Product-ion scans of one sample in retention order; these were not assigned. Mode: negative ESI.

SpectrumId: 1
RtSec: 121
mzs: [515.750,537.417,550.432,551.234,554.584,555.668,564.442,565.317,592.752,620.750,625.084,646.650,649.667]
intensities: [19,5,84,22,4,5,100,50,2,3,5,11,3]

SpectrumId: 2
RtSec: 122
mzs: [550.430,551.423,552.585,564.475,565.587,577.334,580.167,592.834,632.250,634.757,646.588,647.833,660.833,664.750]
intensities: [100,41,19,93,50,15,3,4,5,2,7,5,9,6]

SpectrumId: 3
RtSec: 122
mzs: [513.254,531.336,536.484,539.548,550.485,552.333,560.333,563.583,564.398,565.517,566.344,589.399,592.799,620.625,646.702,673.675,697.334,699.084]
intensities: [6,3,4,11,68,5,3,2,100,29,4,9,4,3,5,14,5,2]

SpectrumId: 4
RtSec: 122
mzs: [501.169,508.500,536.584,550.391,551.283,564.427,565.511,588.500,592.583,646.978,647.675,674.254]
intensities: [3,4,9,41,12,100,10,4,4,9,4,4]

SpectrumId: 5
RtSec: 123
mzs: [550.325,551.668,552.507,564.422,565.618,646.717,647.417]
intensities: [100,20,5,81,47,16,9]

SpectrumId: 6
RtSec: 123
mzs: [550.416,560.417,564.465,565.661,566.523,606.167,646.556,647.750,683.417]
intensities: [100,3,65,14,18,3,18,11,2]

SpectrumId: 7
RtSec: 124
mzs: [550.504,551.644,564.518,565.541,647.502,648.802,664.503,674.759,693.423]
intensities: [49,4,100,7,5,3,4,4,8]

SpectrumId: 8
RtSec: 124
mzs: [509.001,519.583,531.333,537.334,550.398,551.412,556.167,564.583,565.494,567.669,578.250,644.833,646.441]
intensities: [4,4,2,12,84,23,4,100,24,3,3,3,26]

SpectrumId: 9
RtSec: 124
mzs: [537.355,550.428,551.551,564.430,565.298,566.661,575.417,583.000,602.501,637.917,646.632,647.556]
intensities: [3,32,12,100,27,3,4,5,3,2,6,5]

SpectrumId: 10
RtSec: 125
mzs: [520.084,536.705,550.493,551.527,564.417,565.701,578.586,646.798,647.935,650.667,683.419]
intensities: [8,6,54,18,100,26,4,9,13,3,20]

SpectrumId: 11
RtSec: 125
mzs: [536.216,548.174,550.532,551.408,564.462,565.559,568.500,578.423,593.500,601.585,613.391,620.583,634.336,642.339,646.714]
intensities: [10,3,41,7,100,12,5,2,2,4,3,2,8,3,10]

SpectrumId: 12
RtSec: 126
mzs: [512.000,531.333,532.500,536.381,537.682,540.500,548.919,550.486,551.386,556.084,564.463,565.439,639.450,646.775,647.401,647.919]
intensities: [5,3,19,3,17,6,11,79,14,11,100,31,2,12,14,19]

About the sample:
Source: Mus musculus
Acquired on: TSQ Altis
Study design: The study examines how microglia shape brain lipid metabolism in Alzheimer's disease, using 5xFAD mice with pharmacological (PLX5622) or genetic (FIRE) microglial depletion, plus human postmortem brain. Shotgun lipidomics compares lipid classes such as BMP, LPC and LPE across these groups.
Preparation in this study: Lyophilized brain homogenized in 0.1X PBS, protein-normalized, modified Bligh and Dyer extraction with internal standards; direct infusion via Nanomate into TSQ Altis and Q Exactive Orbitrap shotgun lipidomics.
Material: cerebrum (brain)
Treatment: PLX5622 diet (microglial depletion)
This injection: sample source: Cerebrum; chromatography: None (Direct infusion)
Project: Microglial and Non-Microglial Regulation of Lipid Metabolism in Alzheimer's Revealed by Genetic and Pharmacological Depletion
